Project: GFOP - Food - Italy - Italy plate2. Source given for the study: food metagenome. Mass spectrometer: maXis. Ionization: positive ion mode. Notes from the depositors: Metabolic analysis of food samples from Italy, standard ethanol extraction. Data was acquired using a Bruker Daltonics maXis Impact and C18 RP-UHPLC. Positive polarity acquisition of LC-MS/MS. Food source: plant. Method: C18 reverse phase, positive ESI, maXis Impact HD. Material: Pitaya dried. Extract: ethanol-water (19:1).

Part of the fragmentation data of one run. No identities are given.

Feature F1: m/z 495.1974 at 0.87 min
(495.1995 : 13); (467.1696 : 6); (466.1693 : 34); (190.1039 : 4); (189.1014 : 20); (161.0773 : 9); (160.0751 : 100); (127.0390 : 14); (99.0427 : 4)

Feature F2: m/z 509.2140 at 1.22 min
(509.2105 : 28); (481.1930 : 11); (480.1862 : 40); (240.1062 : 4); (228.1005 : 5); (216.1001 : 6); (204.1216 : 4); (203.1181 : 24); (198.0916 : 3); (187.0931 : 8); (187.0665 : 3); (186.0921 : 42); (175.0961 : 15); (174.0913 : 100); (160.0762 : 12); (146.0503 : 4); (145.0478 : 6); (127.0387 : 12); (103.0372 : 3)

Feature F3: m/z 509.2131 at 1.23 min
(509.2144 : 18); (481.1903 : 7); (480.1862 : 39); (462.1698 : 2); (336.1363 : 2); (245.1258 : 2); (240.1005 : 2); (216.1007 : 6); (204.1210 : 3); (203.1181 : 19); (187.0928 : 4); (187.0609 : 4); (186.0917 : 39); (175.0937 : 15); (174.0914 : 100); (161.0789 : 3); (160.0754 : 13); (145.0484 : 6); (127.0381 : 12); (109.0272 : 2); (103.0386 : 5)

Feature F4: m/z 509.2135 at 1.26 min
(509.2126 : 21); (481.1906 : 11); (480.1860 : 36); (462.1737 : 3); (271.0803 : 2); (245.1254 : 2); (240.1011 : 3); (216.1012 : 5); (204.1199 : 3); (203.1183 : 22); (187.0943 : 4); (187.0612 : 3); (186.0913 : 38); (175.0945 : 12); (174.0912 : 100); (172.0750 : 2); (160.0754 : 17); (145.0489 : 8); (127.0387 : 13); (109.0286 : 2); (103.0383 : 2)

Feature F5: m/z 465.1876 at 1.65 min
(465.1868 : 100); (448.1745 : 4); (447.1810 : 15); (144.0820 : 4)

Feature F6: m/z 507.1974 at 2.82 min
(507.1991 : 95); (447.1726 : 5); (202.1039 : 11); (201.1022 : 100); (160.0707 : 3)

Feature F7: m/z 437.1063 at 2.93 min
(392.1559 : 5); (373.0689 : 6); (372.0711 : 20); (371.0696 : 100); (354.0632 : 9); (353.0594 : 55); (336.0528 : 12); (335.0494 : 53); (318.0395 : 5); (317.0368 : 20); (307.0635 : 6); (303.0762 : 7); (298.0644 : 19); (281.0873 : 5); (280.0948 : 17); (279.0912 : 87); (230.0638 : 4); (213.1110 : 9); (204.0449 : 40); (198.0566 : 5); (186.0329 : 29); (180.0439 : 7); (157.0137 : 4); (156.0107 : 45); (124.0875 : 44); (122.0692 : 6); (108.0436 : 16)

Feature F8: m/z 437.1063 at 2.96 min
(392.1495 : 5); (373.0663 : 7); (372.0716 : 18); (371.0706 : 100); (355.0543 : 6); (354.0620 : 10); (353.0578 : 52); (337.0540 : 4); (336.0468 : 7); (335.0494 : 58); (317.0382 : 25); (307.0681 : 7); (303.0769 : 5); (298.0642 : 10); (281.0848 : 6); (280.0925 : 8); (279.0912 : 92); (213.1122 : 7); (205.0477 : 6); (204.0424 : 44); (198.0579 : 6); (187.0347 : 4); (186.0321 : 17); (180.0473 : 9); (158.0073 : 5); (156.0109 : 40); (124.0860 : 31); (108.0447 : 18)

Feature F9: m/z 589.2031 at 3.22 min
(589.2029 : 100); (571.2000 : 3); (558.0162 : 2); (529.1859 : 5); (528.2008 : 3); (527.2009 : 7); (487.1800 : 1); (445.1580 : 2); (325.1318 : 1); (284.1111 : 9); (283.1073 : 44); (283.0679 : 2); (265.0988 : 2)

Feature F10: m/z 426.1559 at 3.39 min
(426.1550 : 100); (424.1508 : 2); (408.1459 : 2); (396.1437 : 7); (295.0975 : 2); (294.0865 : 1); (293.0810 : 5); (281.0832 : 2); (277.0856 : 1); (275.0688 : 2); (265.0878 : 2); (263.0687 : 1); (262.1089 : 3); (261.0981 : 3); (257.0778 : 2); (253.0900 : 1); (247.0715 : 3); (233.0996 : 5); (232.0959 : 31); (216.0995 : 2); (204.1054 : 3); (186.0903 : 2); (185.0612 : 2); (163.0411 : 2); (159.0456 : 2); (151.0401 : 2); (149.0605 : 2); (148.0527 : 4); (147.0440 : 13); (145.0659 : 1); (136.0536 : 2); (135.0443 : 1); (133.0648 : 2); (131.0484 : 3); (123.0462 : 1); (119.0474 : 1)

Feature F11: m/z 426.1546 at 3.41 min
(426.1543 : 100); (408.1440 : 4); (396.1449 : 9); (380.1412 : 2); (295.1031 : 2); (293.0802 : 5); (281.0840 : 2); (265.0873 : 3); (264.0775 : 2); (263.1054 : 2); (263.0685 : 2); (262.1058 : 7); (261.0995 : 4); (260.0858 : 2); (257.0782 : 2); (247.0730 : 5); (233.0991 : 5); (232.0967 : 42); (219.0785 : 2); (216.1035 : 4); (214.0865 : 2); (204.1036 : 4); (186.0903 : 4); (185.0596 : 3); (163.0387 : 2); (160.0764 : 2); (151.0635 : 3); (151.0396 : 4); (149.0582 : 4); (148.0506 : 5); (147.0446 : 19); (135.0439 : 5); (133.0609 : 2); (131.0489 : 4); (123.0465 : 2); (119.0500 : 3)

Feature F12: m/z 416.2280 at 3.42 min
(416.2275 : 16); (228.1256 : 7); (217.1275 : 14); (216.1227 : 100); (203.1092 : 5); (202.1063 : 75); (201.1290 : 4); (176.0879 : 7); (159.0655 : 47); (145.0482 : 21); (133.0644 : 6); (123.1159 : 37); (115.0382 : 10)

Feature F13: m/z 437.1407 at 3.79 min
(437.1414 : 100); (434.2505 : 3); (378.1255 : 4); (377.1167 : 7); (376.1425 : 6); (375.1436 : 20); (326.2079 : 5); (309.0656 : 5); (293.0989 : 7); (229.1515 : 11); (91.0567 : 4)

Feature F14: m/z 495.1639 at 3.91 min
(475.1369 : 7); (459.1391 : 6); (457.1256 : 7); (447.1505 : 9); (429.1308 : 6); (338.1107 : 5); (337.1063 : 17); (319.0988 : 7); (313.1087 : 9); (311.0929 : 11); (309.0793 : 10); (307.0963 : 28); (297.0755 : 12); (295.0937 : 12); (294.0872 : 7); (293.0850 : 5); (281.0797 : 15); (277.0863 : 6); (269.0823 : 9); (265.0841 : 18); (263.0743 : 6); (251.0685 : 8); (247.0748 : 8); (237.0913 : 7); (190.0643 : 26); (189.0551 : 8); (185.0618 : 6); (173.0582 : 23); (163.0391 : 11); (162.0648 : 6); (161.0586 : 15); (149.0576 : 9); (148.0493 : 19); (147.0448 : 28); (139.0379 : 7); (123.0438 : 100)

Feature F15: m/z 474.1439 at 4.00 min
(459.1491 : 4); (441.1332 : 5); (337.1084 : 4); (319.0976 : 4); (311.0929 : 7); (309.0758 : 4); (303.1130 : 3); (293.0824 : 8); (281.0818 : 5); (275.0702 : 5); (269.0853 : 6); (265.0815 : 6); (257.0813 : 5); (253.0849 : 5); (251.0727 : 4); (249.0914 : 6); (247.0763 : 5); (237.0894 : 7); (235.0771 : 7); (225.0886 : 6); (221.0952 : 7); (203.0701 : 10); (185.0596 : 7); (177.0542 : 3); (174.0617 : 11); (173.0596 : 100); (163.0395 : 6); (151.0355 : 5); (149.0572 : 14); (148.0531 : 15); (147.0443 : 33); (136.0480 : 4); (135.0432 : 7); (131.0497 : 15); (123.0452 : 17); (91.0544 : 4)

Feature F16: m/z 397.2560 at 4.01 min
(397.2569 : 100); (395.2395 : 7); (395.1704 : 4); (211.0975 : 4); (197.1924 : 11); (179.1799 : 8); (123.1173 : 13); (109.1029 : 5); (97.1030 : 4); (95.0850 : 6)

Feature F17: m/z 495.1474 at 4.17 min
(495.1456 : 100); (475.1305 : 7); (463.1360 : 6); (457.1276 : 9); (445.1211 : 8); (435.1255 : 13); (433.1473 : 26); (351.1037 : 7); (329.0869 : 18); (311.0909 : 15); (309.0744 : 13); (297.0744 : 22); (293.0826 : 8); (287.0938 : 7); (282.0871 : 14); (281.0806 : 8); (279.0684 : 11); (269.0748 : 6); (267.0821 : 8); (265.0855 : 8); (263.0717 : 10); (258.0863 : 6); (257.0804 : 24); (253.0877 : 6); (191.0680 : 7); (189.0533 : 8); (173.0600 : 16); (163.0376 : 12); (161.0591 : 17); (149.0608 : 10); (148.0491 : 16); (147.0437 : 31); (137.0240 : 7); (135.0430 : 12); (131.0481 : 8); (123.0431 : 32)

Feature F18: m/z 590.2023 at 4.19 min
(590.2020 : 100); (572.1949 : 12); (560.1921 : 7); (424.1422 : 5); (279.1576 : 14); (232.0984 : 14); (149.0586 : 6); (148.0481 : 4); (147.0441 : 6)

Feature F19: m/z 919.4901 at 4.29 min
(919.4818 : 34); (758.4384 : 27); (757.4378 : 33); (757.3915 : 8); (614.3211 : 22); (613.3243 : 34); (452.2783 : 7); (451.2651 : 9); (433.3278 : 17); (415.3127 : 7); (290.2221 : 13); (289.2161 : 100); (283.2388 : 12); (272.2092 : 12); (271.2055 : 33); (253.1983 : 23); (233.1646 : 6); (167.1045 : 9); (163.0586 : 16); (145.0489 : 17); (115.0747 : 9)

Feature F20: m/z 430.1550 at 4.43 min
(307.0803 : 4); (204.0424 : 14); (186.0310 : 10); (153.0753 : 8); (152.0701 : 100); (124.0766 : 19); (108.0438 : 3); (96.0808 : 5)

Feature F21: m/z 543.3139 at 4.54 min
(543.3143 : 100); (541.2965 : 44); (540.2878 : 3); (381.2628 : 4); (364.2537 : 4); (363.2478 : 10); (361.2346 : 3); (203.0510 : 3); (147.0415 : 2)

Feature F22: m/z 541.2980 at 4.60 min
(541.2986 : 100); (539.2802 : 45); (363.2516 : 6); (361.2335 : 12); (359.2229 : 4); (292.0808 : 5)

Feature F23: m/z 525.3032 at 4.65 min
(525.3045 : 100); (523.2874 : 26); (345.2430 : 5); (203.0531 : 3); (173.0593 : 3)

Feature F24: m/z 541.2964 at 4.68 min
(541.2978 : 100); (539.2856 : 14); (538.2728 : 2); (364.2564 : 2); (363.2494 : 7); (362.2383 : 4); (361.2346 : 11); (359.2311 : 2); (203.0549 : 2)

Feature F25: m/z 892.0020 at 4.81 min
(892.0037 : 74); (826.4470 : 7); (825.9544 : 12); (800.4958 : 6); (788.3975 : 10); (745.9363 : 11); (731.3860 : 9); (730.3777 : 18); (682.4194 : 8); (681.9155 : 25); (681.4161 : 29); (643.3712 : 8); (617.2905 : 16); (518.2230 : 10); (439.2519 : 7); (422.1724 : 15); (421.1714 : 81); (404.1471 : 8); (393.1805 : 7); (360.1918 : 6); (343.2404 : 13); (342.2391 : 37); (326.1717 : 7); (310.2105 : 17); (293.1310 : 12); (292.1295 : 100); (280.1645 : 10); (275.1045 : 19); (264.1327 : 13); (258.1078 : 21); (211.1439 : 24); (197.1294 : 21); (183.1480 : 18); (181.0964 : 38); (169.1337 : 27); (136.0749 : 49)

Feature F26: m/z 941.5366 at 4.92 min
(941.5405 : 88); (882.9933 : 13); (882.4935 : 11); (826.9523 : 12); (826.4572 : 11); (825.9538 : 17); (795.9764 : 12); (795.4814 : 11); (787.3995 : 12); (731.9613 : 12); (731.4489 : 14); (731.3746 : 11); (730.9523 : 20); (730.3761 : 22); (672.4167 : 11); (617.2977 : 15); (616.3722 : 14); (615.8735 : 21); (489.2346 : 10); (442.3087 : 10); (441.3073 : 39); (422.1736 : 18); (421.1716 : 79); (404.1473 : 13); (310.2139 : 13); (293.1329 : 20); (292.1292 : 100); (275.1024 : 24); (258.1101 : 14); (231.1710 : 23); (211.1454 : 21); (197.1299 : 25); (183.1497 : 12); (181.0969 : 35); (169.1319 : 24); (136.0747 : 54)

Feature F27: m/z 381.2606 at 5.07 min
(381.2605 : 100); (379.2476 : 20); (263.0806 : 5); (185.0603 : 5); (159.0429 : 3); (147.0443 : 4); (137.0597 : 10); (131.0482 : 3); (123.0449 : 5)

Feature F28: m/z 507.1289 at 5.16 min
(345.0972 : 15); (344.0888 : 64); (343.0821 : 6); (327.0826 : 26); (326.0781 : 100); (325.0687 : 14); (314.0778 : 13); (307.0606 : 5); (298.0814 : 5); (285.0737 : 13); (284.0681 : 9); (267.0578 : 7); (221.0442 : 15); (191.0351 : 31); (181.0474 : 8); (180.0413 : 38); (179.0326 : 43); (166.0610 : 10); (165.0533 : 12); (163.0384 : 9); (149.0558 : 17); (148.0508 : 100); (147.0437 : 18); (137.0539 : 7); (136.0485 : 9); (131.0493 : 7); (110.0376 : 5)

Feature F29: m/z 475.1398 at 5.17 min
(329.0965 : 5); (328.0928 : 10); (327.0859 : 10); (326.0725 : 7); (325.0676 : 5); (311.0891 : 10); (310.0829 : 48); (309.0755 : 28); (297.0736 : 5); (294.0872 : 4); (293.0780 : 4); (285.0729 : 5); (281.0799 : 6); (264.0731 : 4); (263.0695 : 3); (207.0814 : 4); (205.0495 : 11); (191.0345 : 4); (185.0596 : 4); (179.0315 : 6); (175.0357 : 11); (166.0611 : 4); (165.0495 : 5); (164.0433 : 15); (163.0397 : 54); (159.0427 : 10); (151.0382 : 7); (149.0570 : 15); (148.0518 : 100); (147.0439 : 38); (138.0651 : 6); (136.0518 : 4); (133.0641 : 4); (131.0464 : 5); (130.0451 : 8); (123.0432 : 7)

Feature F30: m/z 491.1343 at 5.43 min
(489.2941 : 5); (328.0952 : 30); (327.0802 : 7); (326.0740 : 25); (325.0696 : 100); (311.0870 : 11); (310.0836 : 60); (309.0732 : 23); (298.0811 : 15); (297.0762 : 15); (291.0595 : 5); (282.1010 : 5); (205.0491 : 21); (202.0586 : 6); (201.0575 : 6); (175.0387 : 32); (166.0625 : 8); (164.0446 : 31); (163.0386 : 97); (162.0311 : 11); (149.0580 : 29); (148.0516 : 65); (147.0448 : 21); (135.0432 : 10); (131.0493 : 14); (130.0420 : 9); (123.0432 : 5)

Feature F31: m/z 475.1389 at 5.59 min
(329.0977 : 3); (328.0952 : 11); (327.0853 : 8); (326.0775 : 4); (325.0691 : 6); (311.0863 : 8); (310.0829 : 35); (309.0765 : 9); (298.0826 : 3); (297.0759 : 4); (285.0747 : 4); (281.0822 : 3); (267.0631 : 2); (206.0548 : 3); (205.0481 : 7); (204.0427 : 2); (191.0340 : 3); (185.0581 : 3); (179.0341 : 6); (175.0405 : 5); (166.0630 : 4); (164.0453 : 12); (163.0386 : 58); (159.0440 : 10); (151.0397 : 3); (149.0551 : 14); (148.0514 : 100); (147.0443 : 31); (138.0665 : 5); (136.0486 : 4); (135.0434 : 6); (133.0282 : 4); (131.0488 : 6); (130.0411 : 8); (123.0441 : 5)

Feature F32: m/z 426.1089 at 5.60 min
(310.0519 : 35); (309.0474 : 28); (279.0842 : 20); (278.0824 : 100); (270.1121 : 10); (254.1192 : 7); (224.1044 : 6); (214.1205 : 9); (213.1136 : 11); (204.0417 : 12); (203.0337 : 6); (196.1103 : 6); (195.1008 : 5); (186.0338 : 5); (148.0242 : 37); (124.0856 : 20); (123.0783 : 29); (116.0526 : 6)

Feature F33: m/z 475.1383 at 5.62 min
(328.0939 : 11); (327.0840 : 12); (326.0795 : 3); (325.0705 : 4); (313.0729 : 3); (311.0917 : 5); (310.0828 : 24); (309.0762 : 5); (297.0780 : 6); (236.0308 : 3); (205.0480 : 9); (191.0372 : 3); (175.0391 : 7); (166.0622 : 6); (165.0542 : 4); (164.0481 : 13); (163.0384 : 51); (161.0582 : 3); (159.0442 : 7); (151.0354 : 4); (149.0564 : 10); (148.0511 : 100); (147.0447 : 27); (138.0655 : 6); (136.0483 : 3); (135.0445 : 5); (133.0282 : 4); (131.0474 : 8); (130.0415 : 10); (110.0349 : 5); (102.0450 : 5)

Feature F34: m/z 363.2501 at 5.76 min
(363.2510 : 100); (361.2317 : 10)

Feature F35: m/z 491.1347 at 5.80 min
(326.0733 : 24); (325.0714 : 100); (310.0835 : 13); (309.0752 : 5); (297.0747 : 7); (281.0776 : 8); (279.0648 : 8); (205.0505 : 5); (175.0387 : 10); (164.0439 : 14); (163.0385 : 68); (162.0298 : 22); (149.0574 : 9); (148.0523 : 40); (147.0436 : 16); (135.0418 : 10); (131.0475 : 5); (130.0431 : 5)

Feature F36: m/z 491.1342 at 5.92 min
(455.1114 : 2); (329.0918 : 3); (328.0939 : 9); (327.0900 : 3); (326.0772 : 9); (325.0709 : 28); (311.0889 : 6); (310.0841 : 32); (309.0765 : 15); (307.0571 : 3); (299.0911 : 3); (298.0826 : 7); (297.0753 : 8); (291.0604 : 2); (251.0644 : 3); (206.0555 : 2); (205.0491 : 11); (202.0626 : 4); (201.0532 : 3); (179.0341 : 4); (176.0430 : 4); (175.0386 : 25); (166.0615 : 5); (164.0434 : 27); (163.0388 : 100); (162.0330 : 4); (149.0601 : 14); (148.0505 : 72); (147.0431 : 32); (136.0515 : 5); (135.0425 : 10); (131.0518 : 4); (130.0412 : 11); (123.0431 : 5); (119.0477 : 3); (103.0537 : 3)

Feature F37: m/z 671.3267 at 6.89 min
(671.3271 : 100); (427.2291 : 19); (285.0935 : 9); (268.0858 : 4); (267.0818 : 17); (167.0309 : 7)

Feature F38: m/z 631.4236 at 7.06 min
(354.2010 : 11); (353.1995 : 51); (351.1622 : 2); (337.2333 : 2); (336.1933 : 19); (335.1887 : 100); (333.1483 : 2); (318.1817 : 7); (317.1775 : 32)

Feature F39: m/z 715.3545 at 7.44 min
(715.3516 : 100); (484.2602 : 6); (483.2558 : 16); (469.2427 : 7); (255.0836 : 3); (184.0725 : 28)

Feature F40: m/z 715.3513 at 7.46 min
(715.3509 : 100); (627.3023 : 5); (557.2236 : 2); (485.2634 : 1); (484.2596 : 8); (483.2559 : 30); (399.1227 : 1); (396.2039 : 2); (395.2092 : 5); (325.1243 : 1); (273.0970 : 1); (256.0859 : 1); (255.0836 : 6); (237.0739 : 1); (233.1019 : 1); (185.0742 : 1); (184.0730 : 11); (167.0703 : 4); (167.0303 : 1); (141.1314 : 1)
